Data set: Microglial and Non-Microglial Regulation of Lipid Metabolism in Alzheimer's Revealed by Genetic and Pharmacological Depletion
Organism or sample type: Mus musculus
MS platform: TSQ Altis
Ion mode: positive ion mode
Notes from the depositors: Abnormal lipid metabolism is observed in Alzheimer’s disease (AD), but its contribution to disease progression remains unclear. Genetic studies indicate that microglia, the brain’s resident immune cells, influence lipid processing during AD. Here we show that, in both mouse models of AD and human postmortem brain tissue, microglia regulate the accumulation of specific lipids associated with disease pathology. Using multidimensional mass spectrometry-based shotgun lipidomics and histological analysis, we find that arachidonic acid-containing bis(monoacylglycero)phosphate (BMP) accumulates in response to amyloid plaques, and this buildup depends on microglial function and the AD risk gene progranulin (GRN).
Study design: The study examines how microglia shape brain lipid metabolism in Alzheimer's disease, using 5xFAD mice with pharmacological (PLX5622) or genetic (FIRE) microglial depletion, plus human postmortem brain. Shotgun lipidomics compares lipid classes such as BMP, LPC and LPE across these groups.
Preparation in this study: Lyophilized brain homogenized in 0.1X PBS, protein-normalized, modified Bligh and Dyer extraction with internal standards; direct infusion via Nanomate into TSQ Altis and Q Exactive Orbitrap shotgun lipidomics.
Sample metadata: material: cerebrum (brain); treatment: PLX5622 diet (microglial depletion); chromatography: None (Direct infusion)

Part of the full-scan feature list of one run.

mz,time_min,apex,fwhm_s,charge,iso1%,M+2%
877.5,5.80,3.3e5,43,-,-,-
895.4,5.80,2.9e5,32,-,-,-
922.4,5.80,2.8e5,52,-,-,-
687.1,5.80,2.8e5,37,-,-,-
692.7,5.81,8.6e5,6,-,-,-
749.3,5.81,7.5e5,24,-,-,-
718.4,5.81,3.2e5,16,-,-,-
715.6,5.81,3.2e5,42,-,-,-
923.6,5.81,3.1e5,27,-,-,-
938.8,5.81,2.8e5,13,-,-,-
890.8,5.81,2.8e5,9,-,-,-
603.5,5.82,5.8e5,20,-,-,-
884.9,5.82,2.9e5,6,-,-,-
909.0,5.82,2.8e5,6,-,-,-
897.5,5.85,3.6e5,29,-,-,-
894.4,5.85,3.1e5,10,-,-,-
916.6,5.85,3.0e5,83,1,79,-
865.8,5.85,2.8e5,10,-,-,-
874.3,5.86,3.5e5,8,-,-,-
897.1,5.86,3.2e5,8,-,-,-
870.2,5.86,3.2e5,18,-,-,-
631.6,5.88,5.9e5,14,-,-,-
897.9,5.88,3.8e5,10,-,-,-
868.7,5.88,3.4e5,7,-,-,-
893.5,5.88,3.0e5,29,-,-,-
881.5,5.89,2.9e5,19,1,88,-
934.8,5.89,2.9e5,30,-,-,-
859.1,5.89,2.7e5,9,-,-,-
925.5,5.91,2.8e5,21,-,-,-
958.8,5.91,2.7e5,9,-,-,-
852.6,5.93,4.3e5,27,-,-,-
902.7,5.93,3.3e5,33,-,-,-
624.0,5.93,2.9e5,11,-,-,-
645.9,5.93,2.9e5,10,-,-,-
778.8,5.95,8.4e5,5,-,-,-
633.5,5.95,4.4e5,26,1,47,-
937.9,5.95,3.1e5,7,-,-,-
685.5,5.95,2.8e5,26,-,-,-
828.6,5.96,7.3e5,34,-,-,-
823.9,5.96,3.6e5,12,-,-,-
